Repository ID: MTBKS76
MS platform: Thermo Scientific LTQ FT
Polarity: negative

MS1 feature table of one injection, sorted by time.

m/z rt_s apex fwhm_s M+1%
403.110 384 6.4e3 10 -
629.099 384 4.9e3 7 -
645.114 384 3.8e3 7 -
875.329 386 9.0e3 15 41
470.151 386 7.2e3 9 -
288.997 391 6.8e3 24 -
173.009 396 6.4e3 14 -
695.036 401 8.4e3 7 -
750.078 401 6.6e3 10 -
711.008 403 9.1e3 10 -
518.971 403 8.1e3 21 -
1057.022 403 6.6e3 5 -
1211.089 403 5.0e3 7 -
1041.050 403 4.6e3 7 -
695.018 403 3.4e3 12 -
427.011 404 7.8e3 26 -
458.958 404 7.4e3 20 -
555.027 404 6.4e3 18 -
310.969 404 5.6e3 29 -
257.078 404 4.6e3 18 -
806.422 404 4.4e3 18 -
656.995 404 4.4e3 16 -
789.123 404 2.9e3 8 -
502.997 406 6.4e3 22 -
326.943 406 5.0e3 28 -
806.991 406 4.6e3 16 -
572.183 406 3.1e3 9 -
539.050 408 7.8e3 21 -
592.982 408 7.5e3 21 -
377.953 408 4.4e3 28 -
591.179 408 2.6e3 15 -
405.050 408 1.1e3 13 -
497.010 410 8.9e3 28 -
579.045 410 5.5e3 16 -
705.115 410 4.8e3 22 -
470.152 410 4.2e3 18 -
462.089 410 4.1e3 20 -
300.013 410 4.1e3 20 -
342.044 410 4.0e3 20 -
791.017 410 3.8e3 20 -
402.992 412 3.0e3 11 -
726.993 412 2.8e3 18 -
464.967 412 2.6e3 18 -
477.146 412 2.5e3 13 -
809.030 412 2.3e3 7 -
329.013 412 2.3e3 11 -
561.033 414 9.9e3 24 -
595.020 414 7.9e3 15 -
284.039 414 5.0e3 20 -
689.140 414 4.6e3 28 -
358.018 414 2.8e3 21 -
725.200 414 1.1e3 9 -
565.049 415 4.1e3 55 -
387.018 415 3.7e3 15 -
733.011 415 3.6e3 26 -
647.110 415 3.1e3 31 -
349.000 415 2.1e3 23 -
439.077 415 2.1e3 26 -
481.045 415 1.9e3 27 -
668.984 415 1.8e3 57 -
514.023 415 1.8e3 14 -
653.084 415 1.4e3 20 -
503.027 417 7.0e3 43 17
534.976 417 6.1e3 33 -
748.986 417 4.3e3 20 -
653.026 417 4.1e3 37 -
675.007 417 3.8e3 47 -
637.049 417 2.7e3 43 -
460.966 417 2.3e3 20 -
669.003 417 2.2e3 20 -
400.953 417 1.8e3 28 -
598.991 417 1.8e3 22 -
542.077 417 1.7e3 13 -
484.071 417 1.7e3 10 -
348.005 417 1.6e3 22 -
445.000 417 1.5e3 27 -
443.988 417 1.3e3 20 -
727.099 417 1.1e3 30 -
690.981 419 3.9e3 43 -
580.078 419 2.6e3 13 -
434.026 419 2.0e3 22 -
387.115 421 7.1e3 47 -
384.979 421 4.4e3 43 -
313.078 421 3.9e3 43 -
618.035 421 2.6e3 9 -
538.047 421 2.6e3 13 -
540.952 421 2.5e3 20 -
540.983 421 2.3e3 39 -
659.031 421 1.9e3 45 -
711.023 421 1.4e3 14 -
544.054 421 1.3e3 18 -
861.117 421 1.2e3 9 -
380.156 421 1.1e3 48 -
400.945 421 8.7e2 27 -
252.964 424 2.5e3 77 -
560.028 424 2.2e3 22 -
522.071 424 1.1e3 16 -
369.005 426 3.3e3 43 -
346.018 426 2.4e3 22 -
268.938 426 1.9e3 62 -
